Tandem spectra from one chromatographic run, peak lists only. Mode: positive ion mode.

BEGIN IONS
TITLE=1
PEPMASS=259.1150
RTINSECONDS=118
84.086 71
86.078 54
120.080 125
147.001 56
186.135 80
198.144 69
199.132 56
210.170 56
237.106 62
259.116 999
END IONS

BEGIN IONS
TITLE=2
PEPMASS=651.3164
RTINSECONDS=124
86.095 252
113.068 353
166.087 746
183.114 570
226.112 383
244.132 424
245.129 343
247.111 530
528.267 282
651.318 999
END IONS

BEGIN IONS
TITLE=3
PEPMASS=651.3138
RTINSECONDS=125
120.079 190
129.102 257
166.087 444
183.113 171
183.147 178
247.107 206
301.148 206
624.304 200
648.382 174
651.316 999
END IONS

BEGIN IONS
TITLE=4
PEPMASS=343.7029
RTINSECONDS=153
112.087 114
142.097 332
156.094 195
169.108 136
185.165 85
186.134 99
214.130 294
229.155 999
230.157 91
311.182 96
END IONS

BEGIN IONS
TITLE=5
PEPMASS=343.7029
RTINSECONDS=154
112.086 110
120.080 106
142.097 376
156.095 176
169.108 132
185.165 165
186.134 114
214.130 291
229.155 999
311.181 111
END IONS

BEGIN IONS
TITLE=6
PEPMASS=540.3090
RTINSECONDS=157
86.096 223
155.117 90
183.149 106
200.140 646
211.144 91
215.139 999
216.141 110
228.134 175
316.187 90
417.740 97
END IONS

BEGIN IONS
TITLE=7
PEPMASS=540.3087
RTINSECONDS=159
86.096 308
183.149 100
200.139 704
211.144 96
215.139 999
216.142 155
228.135 184
316.189 114
409.248 94
417.742 101
END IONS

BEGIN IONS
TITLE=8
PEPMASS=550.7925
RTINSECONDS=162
136.075 260
155.081 156
183.149 87
213.087 95
217.134 119
230.114 999
231.117 110
235.144 155
337.223 129
365.218 184
END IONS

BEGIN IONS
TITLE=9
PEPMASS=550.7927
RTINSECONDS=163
136.075 225
155.082 137
183.149 88
217.133 121
230.113 999
231.117 115
235.145 153
245.128 94
337.224 135
365.218 177
END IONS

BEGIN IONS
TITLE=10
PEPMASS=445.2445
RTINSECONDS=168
136.075 999
155.081 189
217.133 187
229.155 657
235.143 585
245.127 239
263.138 198
286.177 145
383.228 618
399.205 261
END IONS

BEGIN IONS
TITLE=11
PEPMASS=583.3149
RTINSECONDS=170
86.095 652
120.083 202
183.150 176
189.088 999
199.178 438
201.116 172
227.176 443
263.139 181
284.197 271
581.790 200
END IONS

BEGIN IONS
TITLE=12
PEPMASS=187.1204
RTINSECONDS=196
83.963 171
116.041 135
118.935 130
143.057 151
152.065 151
160.094 166
164.073 151
176.056 196
177.091 141
187.123 999
END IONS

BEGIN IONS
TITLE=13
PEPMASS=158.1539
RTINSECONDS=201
86.098 68
102.091 76
102.939 102
109.100 79
114.092 98
115.955 76
135.957 87
139.111 121
143.971 68
158.156 999
END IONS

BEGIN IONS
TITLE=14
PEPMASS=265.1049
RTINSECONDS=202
144.985 71
165.023 97
168.028 68
194.068 62
231.999 65
233.906 88
234.180 88
245.993 58
263.244 62
265.101 999
END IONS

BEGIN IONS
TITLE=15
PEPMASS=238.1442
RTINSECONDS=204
116.963 97
136.113 226
148.069 150
149.090 109
150.126 105
178.123 481
179.126 105
204.084 125
215.978 101
238.146 999
END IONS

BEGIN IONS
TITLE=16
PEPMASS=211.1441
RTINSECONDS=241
86.093 167
98.059 118
118.905 74
140.135 80
154.075 105
175.958 80
178.112 80
183.151 204
184.152 121
211.146 999
END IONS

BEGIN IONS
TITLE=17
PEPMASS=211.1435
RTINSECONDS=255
84.960 157
86.100 81
98.060 160
127.083 67
137.069 67
154.074 59
165.127 51
175.001 67
183.156 146
211.146 999
END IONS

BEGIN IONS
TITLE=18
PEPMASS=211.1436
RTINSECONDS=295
86.097 188
92.974 64
98.060 93
114.089 122
115.967 52
129.977 50
154.072 95
183.151 83
199.051 50
211.146 999
END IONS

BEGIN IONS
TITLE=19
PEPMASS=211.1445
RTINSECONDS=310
98.063 98
117.992 102
125.090 98
135.037 116
137.105 80
138.128 94
167.125 109
168.096 109
170.008 91
211.148 999
END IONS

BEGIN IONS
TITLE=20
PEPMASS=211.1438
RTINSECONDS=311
98.060 105
140.914 86
151.077 60
153.950 55
154.068 107
156.158 52
183.148 50
185.163 48
199.019 50
211.141 999
END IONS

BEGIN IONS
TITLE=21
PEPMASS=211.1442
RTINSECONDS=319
86.043 77
86.094 47
88.953 50
154.077 148
166.121 68
167.062 95
170.957 62
183.146 56
211.145 999
END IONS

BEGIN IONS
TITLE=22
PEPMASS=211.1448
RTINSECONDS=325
84.960 73
86.097 128
127.039 84
129.064 44
139.131 65
168.139 58
176.890 65
183.151 107
186.931 52
211.146 999
END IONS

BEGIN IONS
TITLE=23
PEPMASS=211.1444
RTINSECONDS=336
85.060 75
86.098 245
99.065 126
151.072 75
154.078 157
171.902 75
183.151 135
184.150 104
194.129 79
211.146 999
END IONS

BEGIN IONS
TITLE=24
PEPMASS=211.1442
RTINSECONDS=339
86.097 105
98.060 70
127.089 68
147.095 58
154.075 75
155.098 63
170.953 55
183.150 120
185.098 48
211.142 999
END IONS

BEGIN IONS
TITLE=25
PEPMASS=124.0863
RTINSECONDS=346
84.961 59
99.947 34
106.073 57
124.084 999
END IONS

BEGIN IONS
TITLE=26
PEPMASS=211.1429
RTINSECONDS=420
97.099 56
98.064 76
99.970 76
112.088 81
121.102 58
124.111 69
151.066 66
151.112 61
183.145 198
211.146 999
END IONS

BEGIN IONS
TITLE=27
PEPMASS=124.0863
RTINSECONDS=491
97.074 14
124.086 999
END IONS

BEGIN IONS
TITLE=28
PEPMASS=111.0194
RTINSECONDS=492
78.999 465
83.995 93
88.004 865
88.999 125
92.984 105
93.000 222
95.047 113
97.008 999
98.018 186
END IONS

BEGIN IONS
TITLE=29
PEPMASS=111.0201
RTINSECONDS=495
78.999 109
79.998 151
83.997 155
88.005 999
89.001 345
93.000 67
97.009 320
98.001 123
102.920 102
END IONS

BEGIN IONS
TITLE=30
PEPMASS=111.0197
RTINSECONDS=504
77.998 105
78.998 341
83.998 140
84.993 108
88.004 999
89.003 296
97.013 137
97.999 105
98.925 91
105.999 100
END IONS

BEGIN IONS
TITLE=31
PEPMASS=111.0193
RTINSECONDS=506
79.000 503
79.995 121
88.004 999
89.000 129
93.002 66
97.009 925
97.999 217
98.994 209
100.011 162
106.014 213
END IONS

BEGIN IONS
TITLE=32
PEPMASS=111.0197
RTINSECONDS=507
78.998 979
79.995 180
88.004 702
91.005 148
97.008 999
98.000 696
99.005 155
100.010 213
109.019 116
END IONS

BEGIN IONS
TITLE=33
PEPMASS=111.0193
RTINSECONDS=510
79.000 713
79.988 89
83.997 69
85.001 98
88.004 999
89.002 283
92.999 137
97.008 534
97.999 233
106.010 81
END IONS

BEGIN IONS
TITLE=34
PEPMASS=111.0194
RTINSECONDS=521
78.999 332
79.997 244
84.002 325
88.004 999
94.065 85
96.069 62
97.008 172
97.999 225
END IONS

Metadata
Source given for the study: Homo sapiens
Instrument: maXis
Study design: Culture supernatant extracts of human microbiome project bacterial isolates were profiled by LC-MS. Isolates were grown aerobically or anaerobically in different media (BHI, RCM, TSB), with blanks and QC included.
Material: culture supernatant
Method: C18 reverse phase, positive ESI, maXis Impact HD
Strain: Enterococcus faecalis TX2137
Setting: aerobic
Extract: SPE, 100% methanol elution
Medium: reinforced clostridial medium
Title: HMP cultures full set
